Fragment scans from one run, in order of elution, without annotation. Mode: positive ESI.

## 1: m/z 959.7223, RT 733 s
mz = 141.0532 190.1272 213.2467 291.2314 404.2852 431.2651 519.3609 525.3702 614.4306 629.4870 657.4911 700.4808 704.4789 955.6309 955.7518 956.6217 956.6995 956.7524 956.8206 957.6082 957.6894 959.7147
height = 6 6 8 7 12 8 16 6 6 10 8 10 8 8 17 10 10 22 8 12 11 100

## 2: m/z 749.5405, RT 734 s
mz = 146.1196 179.0766 286.2328 361.1694 445.2923 447.2957 467.2785 495.3226 496.2862 502.3757 536.3963 572.5043 573.4954 709.3660 710.4005 734.5512 745.5043 745.6991 746.5122 746.6913 747.5012 749.5352
height = 8 7 7 7 12 7 12 8 8 8 8 17 7 8 9 7 7 8 8 11 18 100

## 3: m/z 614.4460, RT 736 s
mz = 105.0726 149.1342 316.1134 324.2911 325.2949 333.2486 359.2238 372.1758 390.1942 391.1910 446.2549 502.3134 503.3148 504.3107 541.3694 578.5063 598.5471 611.3976 611.4474 611.5920 612.5205 614.4398
height = 2 2 2 4 2 2 3 3 14 4 3 27 11 4 2 2 2 2 2 2 2 100

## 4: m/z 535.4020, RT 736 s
mz = 109.1086 151.1153 258.2300 262.2596 264.2711 280.2550 282.2755 283.1696 318.8083 361.8658 491.2502 502.4559 516.4710 518.4923 520.5022 532.3969 532.4429 533.3269 533.3759 533.4158 535.3981
height = 6 8 6 5 9 7 9 14 7 8 8 6 7 5 5 6 6 6 14 21 100

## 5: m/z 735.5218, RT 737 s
mz = 141.0142 146.1175 147.0444 251.0820 279.0876 290.1491 291.1520 307.2610 449.2123 491.2234 507.4990 561.3439 562.3550 621.3519 622.3590 673.4644 675.4716 718.5168 731.5401 733.4866 733.6022 735.5147
height = 6 22 6 5 10 47 16 7 9 8 7 17 7 8 9 6 8 6 6 44 10 100

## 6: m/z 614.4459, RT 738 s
mz = 283.2606 334.1257 373.1910 390.1883 391.1924 392.1924 446.2552 448.2549 502.3133 503.3161 504.3245 533.2624 537.2069 539.2047 540.2169 558.3757 569.2308 571.2256 611.2988 611.4210 611.4561 614.4387
height = 3 3 3 13 5 3 3 3 34 10 3 3 8 4 3 3 4 3 3 3 3 100

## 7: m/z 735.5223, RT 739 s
mz = 146.1178 147.0417 147.1218 189.0863 250.2536 273.1291 279.0899 290.1496 291.1504 292.1509 561.3378 569.3242 603.3745 673.4579 674.4661 717.5059 731.4894 732.6711 733.4830 733.6228 733.6834 735.5145
height = 11 19 8 5 5 4 7 23 9 4 8 5 6 9 9 9 5 4 30 6 5 100

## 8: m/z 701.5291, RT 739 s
mz = 205.1053 247.1861 264.1620 305.2111 311.2939 320.1463 351.2189 397.2951 419.2800 445.2893 459.3172 460.3265 528.3351 549.4730 589.3886 661.5231 667.5163 698.5816 699.4684 699.5201 699.6083 701.5199
height = 9 8 8 9 8 10 8 11 10 20 14 11 9 8 12 10 9 9 10 32 10 100

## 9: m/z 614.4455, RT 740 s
mz = 149.0976 164.1159 257.0692 282.3015 283.2797 361.2373 372.1850 390.1828 502.3142 503.3174 519.4759 537.2029 559.2315 573.3037 593.5756 611.3160 611.3974 611.4346 611.5262 612.3489 612.4399 614.4398
height = 8 8 12 7 14 6 8 16 27 8 10 11 10 13 8 7 6 26 16 9 8 100

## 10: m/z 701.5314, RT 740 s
mz = 165.0957 228.1309 254.9905 256.1240 274.1494 282.2798 302.1380 320.1500 419.2752 445.2950 459.3162 482.2767 487.3037 488.2964 589.3826 681.5245 697.5214 698.5652 699.3425 699.5168 699.6852 701.5270
height = 7 6 6 9 12 7 12 8 7 7 21 7 6 6 7 7 8 7 8 13 7 100

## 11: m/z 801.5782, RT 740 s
mz = 264.1939 285.2195 315.0884 339.2845 401.3295 450.3010 504.2812 578.5854 631.4370 640.4766 659.4474 723.5208 742.5363 753.5208 763.5734 782.6608 797.5865 798.6187 799.5260 799.6304 801.5717
height = 14 7 8 6 6 6 8 8 6 5 6 8 9 7 6 6 8 9 11 11 100

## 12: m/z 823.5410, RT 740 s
mz = 146.1151 166.1374 172.0751 176.1400 212.1186 229.1066 323.2071 337.2731 420.1917 476.2553 495.2337 521.3093 522.3159 540.2599 543.2927 661.4708 807.6171 819.5694 820.5787 821.5546 821.6074 823.5338
height = 13 7 6 6 7 6 6 9 6 7 7 12 7 14 6 6 8 35 24 12 16 100

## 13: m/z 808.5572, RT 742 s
mz = 146.1179 221.0836 222.1228 247.0950 293.1065 311.1192 337.1269 399.3074 411.1729 418.3581 435.2212 468.8586 689.5121 787.0421 804.5788 805.5098 806.4987 806.5408 806.5923 806.6833 808.5549
height = 5 6 6 4 5 10 4 4 7 5 4 5 5 5 6 15 11 6 7 8 100

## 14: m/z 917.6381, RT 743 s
mz = 323.1103 333.0970 351.1089 352.1052 425.1760 486.2441 552.2820 565.2515 579.2628 607.2482 608.2538 626.2253 627.2125 639.2820 857.6127 858.6064 885.5408 913.5968 914.5907 914.6658 915.6212 917.6276
height = 9 18 8 12 9 9 8 13 9 16 9 9 8 17 9 11 10 11 31 19 29 100

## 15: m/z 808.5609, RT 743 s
mz = 146.1185 150.0924 221.1217 229.1395 294.0990 312.1148 362.2275 575.3938 591.2581 641.3554 689.5163 691.4388 692.9122 714.4030 746.4714 804.6014 805.4971 806.5029 806.5593 806.5706 806.6204 808.5518
height = 12 5 7 4 5 5 4 4 4 3 6 4 3 5 4 6 4 6 5 4 4 100

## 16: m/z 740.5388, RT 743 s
mz = 137.0552 231.1754 275.1610 277.1769 285.2387 307.2161 349.1980 359.0311 397.2934 398.2972 403.2221 419.2752 435.2371 435.2958 489.2455 503.1079 589.4490 623.5073 691.4840 713.4554 738.5373 740.5359
height = 19 14 12 71 12 28 84 12 15 15 16 38 36 17 100 15 16 13 23 29 13 30

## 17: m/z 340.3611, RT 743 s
mz = 209.1944 256.2578 257.2619 321.3106 338.3388 340.3584
height = 5 4 4 7 11 100

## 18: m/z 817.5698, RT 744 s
mz = 467.2321 494.2571 537.2462 538.2588 539.2652 540.2679 541.2704 707.4791 815.5440 817.5646
height = 3 3 5 41 100 41 12 4 6 99

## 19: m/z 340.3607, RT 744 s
mz = 228.2333 335.1897 338.3463 340.3581
height = 5 8 11 100

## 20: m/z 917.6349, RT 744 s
mz = 265.1103 305.1007 325.0901 333.0949 352.1090 497.3026 565.2501 579.2598 580.2610 581.2628 607.2512 625.2209 627.1929 639.2843 746.5031 857.6075 858.6072 859.6266 914.5960 914.6585 915.6128 917.6265
height = 6 7 6 9 7 6 7 12 12 8 18 11 6 14 8 11 7 7 15 11 37 100

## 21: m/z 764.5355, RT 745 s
mz = 109.1053 123.0998 136.1110 164.0685 311.2662 392.2816 435.2385 494.3445 515.4011 597.2979 645.4978 694.3542 760.4973 760.7377 761.5270 762.2741 762.5391 762.5950 764.5265
height = 4 5 3 6 5 4 4 5 3 6 3 4 7 3 15 3 7 5 100

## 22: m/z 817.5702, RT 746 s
mz = 466.2343 521.2524 537.2484 538.2566 539.2656 540.2681 541.2770 815.5478 815.6081 817.5645
height = 3 3 4 38 100 26 7 3 3 81

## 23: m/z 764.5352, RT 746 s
mz = 133.1060 138.0988 164.0727 235.1576 306.2807 390.3285 429.4339 435.3642 494.3538 586.5157 595.4455 661.1844 705.5339 743.5413 745.5028 760.5709 761.4473 761.5068 761.5751 762.5566 762.5901 764.5280
height = 2 3 4 2 4 3 3 3 4 4 3 2 2 2 3 2 3 5 5 4 6 100

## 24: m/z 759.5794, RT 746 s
mz = 133.0840 136.1170 146.1218 164.0716 177.1035 219.1568 233.1726 306.2831 425.4250 494.3476 535.3152 538.3279 553.4094 589.4865 743.5407 755.5247 756.5329 756.7395 757.3813 757.5441 758.0128 759.5780
height = 40 16 14 32 14 17 15 18 16 24 13 14 13 17 16 18 21 20 24 62 24 100

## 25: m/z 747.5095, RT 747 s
mz = 122.0935 188.1115 239.2368 243.0882 306.2327 349.2151 403.2505 475.3314 491.2617 492.2603 497.3101 498.3121 709.3727 743.5432 744.0369 744.5315 744.5922 745.4949 745.5817 745.6094 745.6954 747.5014
height = 7 5 8 5 5 6 5 6 15 10 42 16 6 5 5 5 6 8 5 7 9 100

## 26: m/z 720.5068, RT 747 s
mz = 138.0987 144.0477 235.0992 264.2754 283.0915 291.1599 338.3578 449.3553 492.9042 499.2384 552.2847 583.4442 608.3573 609.3745 665.3406 707.5485 707.5894 716.6441 717.5511 718.6141 718.7228 720.5009
height = 4 4 4 4 6 4 4 4 4 4 5 4 5 4 5 5 4 5 6 5 5 100

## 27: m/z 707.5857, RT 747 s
mz = 105.0685 139.0773 146.1176 204.0319 223.1316 227.2060 262.2620 290.2138 319.1862 438.2838 534.3536 550.4067 703.4501 703.5073 704.5104 705.4857 705.5192 707.5787
height = 7 7 10 8 8 8 7 7 7 6 8 7 7 10 11 15 13 100

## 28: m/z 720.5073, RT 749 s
mz = 177.1207 203.0701 221.0844 258.1478 264.2745 267.0864 284.2960 285.0987 437.2253 549.3412 601.4596 602.4669 609.3738 659.4520 661.4504 662.4713 665.4185 716.5416 717.4028 717.5469 718.5450 720.5028
height = 2 2 2 2 2 3 2 2 3 4 3 2 2 2 2 2 2 2 2 3 3 100

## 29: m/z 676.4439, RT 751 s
mz = 147.1516 162.0561 178.1194 190.1252 279.2054 337.2152 340.2203 341.2013 441.7820 446.3337 620.3728 621.3779 658.4141 659.3980 660.4167 673.4529 673.5204 673.6134 674.4583 674.5424 674.6042 676.4382
height = 8 9 15 7 8 20 8 8 8 7 19 11 7 10 8 9 11 9 15 15 9 100

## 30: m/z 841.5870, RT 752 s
mz = 146.1198 163.1466 206.2023 228.1620 272.1460 436.2856 503.2476 521.2713 565.2444 566.2462 672.4398 698.4637 704.0809 827.0794 837.5740 837.7130 838.5766 838.6423 839.5357 839.5806 839.6645 841.5775
height = 13 8 8 7 8 8 13 9 28 10 7 8 8 8 7 8 8 8 9 8 18 100

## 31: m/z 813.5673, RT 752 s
mz = 146.1161 259.0920 323.1124 420.1617 476.5419 494.2916 521.2515 535.2661 536.2604 538.2583 539.2662 540.2677 753.5467 754.5474 756.5459 759.4968 809.5260 810.5697 810.6310 811.4978 811.5890 813.5602
height = 9 9 14 7 6 6 7 7 9 49 100 32 7 7 9 11 7 8 8 7 10 38

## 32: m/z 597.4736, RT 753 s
mz = 108.0845 195.1509 206.1366 215.1513 264.2661 280.3052 283.2634 286.8559 294.3347 296.2953 310.3232 313.1745 340.3622 399.2428 520.2333 576.5731 594.5749 595.2804 595.3934 595.4311 595.5876 597.4687
height = 8 8 8 8 20 12 11 9 8 10 10 9 14 12 8 13 16 10 11 16 23 100

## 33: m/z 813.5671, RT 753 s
mz = 146.1190 185.1041 259.0979 272.1674 277.1045 290.1753 293.1719 323.1141 466.2242 478.3366 536.2485 538.2587 539.2654 540.2713 550.3647 704.4219 753.5342 755.5308 756.5330 759.5033 810.6807 813.5643
height = 9 10 16 9 15 10 17 16 9 10 11 51 100 24 9 9 9 9 17 9 9 47

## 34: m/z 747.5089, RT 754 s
mz = 94.0665 146.1167 147.1173 161.1314 239.2396 313.2745 314.2768 475.3138 491.2568 492.2620 497.3060 498.3089 693.3395 709.3776 710.3820 711.3757 712.3799 726.5775 743.5611 744.5492 745.5443 747.5031
height = 3 6 5 3 4 14 7 4 15 4 33 12 5 88 53 37 6 4 5 10 14 100

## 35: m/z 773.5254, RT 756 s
mz = 146.1141 150.1338 185.0454 191.1046 239.2371 243.0802 313.2764 469.2761 475.3211 497.3083 498.3121 517.2773 518.2778 545.3009 611.4615 769.6232 770.7051 770.7608 771.4809 771.5396 771.6293 773.5184
height = 2 3 2 2 4 2 3 3 2 39 7 16 5 2 2 2 2 2 2 3 2 100

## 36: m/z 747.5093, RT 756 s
mz = 239.2371 313.2746 491.2607 497.3102 693.3478 709.3798 710.3839 711.3784 744.5573 747.5032
height = 3 4 5 16 4 100 38 31 4 84

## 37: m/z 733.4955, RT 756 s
mz = 146.1175 235.1018 237.1133 237.1501 279.0876 280.0798 313.2730 315.8760 393.1621 397.2885 492.3520 621.3619 622.3605 623.3683 673.4539 729.5468 730.5363 730.6274 731.3856 731.5381 731.9827 733.4860
height = 8 14 10 6 11 9 8 8 6 7 8 12 10 7 6 16 23 8 8 17 6 100

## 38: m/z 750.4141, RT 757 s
mz = 693.3471 709.3830 710.3854 711.3815 712.3843 713.3882 747.5018 748.5107
height = 4 100 45 48 19 6 9 8

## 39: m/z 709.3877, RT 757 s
mz = 94.0667 146.1151 222.1235 235.0990 279.0822 306.1365 324.1489 353.1569 419.2861 439.1945 484.8225 594.3779 665.5676 690.5456 705.4838 705.5297 705.6030 706.5153 706.6307 706.7193 707.5795 707.7302
height = 7 6 8 12 12 6 9 13 9 8 9 6 6 7 7 8 6 26 9 7 100 9

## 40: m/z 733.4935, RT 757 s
mz = 146.1176 207.1042 235.0983 251.0935 252.1044 261.0727 279.0876 280.0933 297.0934 353.1650 506.2738 509.2327 561.3422 562.3175 562.3522 621.3611 622.3648 673.4590 730.5289 731.5166 731.7294 733.4864
height = 4 3 6 5 4 5 10 3 7 3 3 4 5 3 3 12 5 9 15 6 4 100

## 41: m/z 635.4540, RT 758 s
mz = 117.0915 146.1150 159.1177 165.1700 203.7764 263.2578 280.2655 348.2807 353.2331 412.2039 480.3531 521.3074 522.3226 523.3257 524.3354 557.4861 580.3854 615.6063 617.5640 632.4493 633.4366 635.4515
height = 5 4 7 5 5 3 4 4 7 4 6 9 3 24 5 4 4 6 4 5 51 100

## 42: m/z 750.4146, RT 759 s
mz = 693.3493 709.3824 710.3856 711.3822 712.3849 748.5287
height = 3 100 32 41 13 3

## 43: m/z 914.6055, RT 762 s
mz = 265.7713 306.1526 311.1096 332.1899 333.1913 351.1053 354.1643 378.1907 407.1696 418.1894 552.2892 554.3796 684.4590 742.4538 796.5773 854.5748 855.5702 856.5861 911.6187 911.6481 912.6550 914.5947
height = 9 9 9 11 9 14 14 14 10 13 15 10 10 9 10 9 11 9 13 21 9 100

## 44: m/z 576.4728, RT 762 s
mz = 99.0991 105.0000 252.2355 266.2449 271.2428 273.1856 291.2015 321.2538 327.2367 345.2108 404.3976 522.4764 531.4078 532.4136 533.4044 534.4033 540.4861 558.4950 559.4799 573.4445 574.3913 574.4473
height = 6 20 9 7 8 12 13 6 9 14 9 11 100 32 7 8 8 11 12 14 8 17

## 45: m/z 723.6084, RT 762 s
mz = 145.1248 160.1251 169.0467 173.1490 242.0975 261.0826 265.1297 279.0881 287.1894 340.2113 420.2758 441.3432 442.3497 443.3542 539.3705 667.5315 685.4489 720.5579 720.6345 721.4946 721.6190 723.6001
height = 6 5 5 5 6 7 5 4 6 5 5 43 16 5 4 6 6 5 4 10 8 100

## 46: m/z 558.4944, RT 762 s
mz = 105.0725 145.1016 164.0725 196.9386 305.1944 313.1807 314.1839 315.1801 316.1820 317.1935 531.4056 540.4749 554.3928 555.3935 555.7291 556.3931
height = 5 5 5 5 5 12 16 24 3 4 5 9 8 100 6 45

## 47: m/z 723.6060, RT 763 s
mz = 131.0829 233.0851 234.1463 246.1559 261.0793 263.1228 358.2279 383.1555 441.3442 442.3492 469.2760 470.2828 495.2992 701.4137 706.5767 719.5110 720.4756 720.6018 721.4913 721.5956 721.6353 723.6031
height = 3 5 5 3 4 4 4 3 32 16 5 4 3 5 4 4 5 4 11 5 5 100

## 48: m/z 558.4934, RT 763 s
mz = 113.1356 135.1160 258.2357 264.2079 285.2629 308.2993 313.1823 315.1787 316.1752 317.1833 531.4041 541.4730 542.4434 554.3936 555.3929 555.7736 556.3917 556.5438
height = 6 5 7 4 5 5 5 21 6 5 5 6 6 5 100 4 55 8

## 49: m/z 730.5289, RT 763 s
mz = 205.0890 215.0709 217.0850 233.0812 235.0979 239.0921 251.0928 261.0770 279.0881 297.0996 353.1536 449.2182 561.3392 617.3970 618.4050 622.3579 673.4651 674.4715 727.5258 727.6439 728.4987 730.5259
height = 23 14 34 59 20 38 23 23 60 31 18 18 28 21 18 18 63 18 21 14 25 100

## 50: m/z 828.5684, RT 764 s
mz = 122.0968 189.0922 260.1645 265.0717 281.0550 284.1606 328.1506 334.1673 335.1720 355.0623 374.1571 553.2755 658.4343 716.4460 718.4507 719.4660 720.4799 768.5309 770.5526 772.5471 825.5638 828.5602
height = 8 8 8 9 9 10 13 13 10 15 16 9 11 9 12 11 8 13 20 9 10 100

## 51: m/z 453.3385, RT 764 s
mz = 187.0363 188.0388 189.0893 335.1641 413.2657 435.2267 451.2128 453.3355
height = 69 10 4 6 4 5 10 100

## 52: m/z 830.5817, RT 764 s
mz = 277.1093 288.1557 295.1143 299.0646 300.0669 303.1700 316.1515 328.1527 332.1441 334.1655 353.1750 355.0677 374.1601 400.2400 541.2269 574.3401 718.4489 719.4592 768.5351 770.5503 828.5561 830.5754
height = 7 7 8 11 6 6 6 6 7 11 6 6 8 6 8 6 12 11 7 11 82 100

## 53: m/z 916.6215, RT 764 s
mz = 287.0951 293.1723 314.1777 333.0963 342.1711 351.1062 354.1670 360.1830 376.1673 378.1912 381.1557 418.1859 625.2374 744.4721 806.5064 854.5731 855.5748 856.5818 857.6101 913.6294 914.5989 916.6111
height = 11 20 7 7 7 15 10 6 7 17 7 17 8 8 7 11 6 10 8 21 39 100

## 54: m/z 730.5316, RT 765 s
mz = 187.0724 189.0901 205.0858 215.0676 233.0797 251.0913 261.0746 279.0854 289.1469 297.0958 353.1680 361.2386 561.3429 562.3560 621.3612 673.4649 674.4711 727.5179 727.6308 727.9993 728.5099 730.5217
height = 18 15 22 17 25 16 34 100 16 38 15 18 19 16 25 34 20 16 13 18 25 74

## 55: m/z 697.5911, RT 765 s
mz = 129.1027 155.0850 165.0944 206.0622 208.2176 404.4212 415.3328 416.3328 419.3540 437.3687 442.3510 601.4484 680.5253 694.4640 694.5660 694.6000 694.7043 695.1348 695.4740 695.5217 695.5869 697.5866
height = 31 14 7 8 8 8 32 10 9 7 8 9 10 7 6 13 7 11 10 12 14 100

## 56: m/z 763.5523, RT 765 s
mz = 105.0664 146.1153 162.1016 213.1393 318.1808 319.1808 334.1309 371.2893 382.2213 446.3247 530.3885 648.4450 651.4756 652.4399 746.5414 759.5790 759.6621 760.5661 760.6800 761.3996 761.5573 763.5478
height = 12 5 6 6 36 8 12 6 8 6 7 6 8 8 6 23 6 16 6 6 8 100

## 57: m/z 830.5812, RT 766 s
mz = 146.1196 277.1061 295.1181 302.1775 311.2953 328.1580 334.1670 374.1635 552.2736 553.2826 658.4286 716.4280 718.4500 719.4649 720.4759 768.5390 769.5427 770.5573 771.5593 773.5133 828.5588 830.5742
height = 8 18 22 14 7 7 22 10 9 10 9 8 9 8 8 20 9 15 9 9 72 100

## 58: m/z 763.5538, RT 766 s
mz = 105.0725 131.1056 146.1153 147.0414 172.1273 292.2705 316.1944 318.1811 451.2205 481.2857 538.3403 604.4514 647.4456 650.4663 651.4004 745.5463 759.5728 760.5634 760.5825 760.6439 761.5381 763.5480
height = 5 5 5 7 4 4 4 43 4 4 5 5 5 4 4 7 13 11 11 7 13 100

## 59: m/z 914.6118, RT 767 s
mz = 150.1339 241.0897 286.1815 287.0902 293.1803 305.1054 321.1347 333.0933 343.2223 351.1090 378.1937 379.1904 575.2982 577.2897 635.3190 856.5971 857.6080 911.6667 912.5521 912.6122 912.6566 914.6017
height = 14 17 17 23 24 21 33 13 13 17 45 15 14 13 17 27 36 37 13 23 26 100

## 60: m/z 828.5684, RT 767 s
mz = 231.1248 277.1122 295.1139 328.1501 334.1640 335.1739 352.1750 374.1623 552.2794 553.2790 658.4263 659.4251 718.4395 719.4678 768.5356 769.5345 770.5546 771.5573 825.5475 825.6024 826.5831 828.5601
height = 6 7 19 6 15 9 6 7 9 7 6 7 8 11 10 9 16 13 10 11 10 100

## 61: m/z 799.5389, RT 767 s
mz = 127.1081 146.1214 201.0735 240.2412 264.2697 290.2903 343.2244 374.3191 475.3255 497.3066 497.3637 498.3137 543.2931 544.3013 639.4047 647.4476 755.3589 757.3833 797.5447 797.6328 797.6718 799.5328
height = 6 9 5 10 5 6 5 6 5 21 9 6 16 6 7 12 13 6 8 7 5 100

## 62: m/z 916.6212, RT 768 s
mz = 261.0105 273.0933 296.1542 305.1016 317.2196 332.1913 333.0928 351.1064 360.1799 372.1769 378.1937 381.1478 579.2628 625.2159 854.5783 855.5897 857.5912 912.6587 913.6323 913.7231 914.6031 916.6138
height = 12 12 13 17 13 14 13 19 15 18 20 13 17 22 17 15 14 16 42 15 40 100

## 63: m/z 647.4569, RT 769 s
mz = 211.0598 213.0738 262.2554 291.1167 347.1757 349.1310 423.1983 424.2002 441.2932 442.2950 455.3426 479.2596 535.3243 536.3259 537.3354 591.3823 631.6173 644.5365 645.4823 645.4955 645.5923 647.4508
height = 1 3 2 1 3 1 8 2 2 1 1 2 22 9 5 1 1 1 1 2 1 100

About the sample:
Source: Cyanobacteria
MS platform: maXis
Preparation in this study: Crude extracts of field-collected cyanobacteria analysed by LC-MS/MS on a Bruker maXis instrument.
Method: maXis LC-MS/MS
Material: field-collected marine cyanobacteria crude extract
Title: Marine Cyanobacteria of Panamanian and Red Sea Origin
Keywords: cyanobacteria
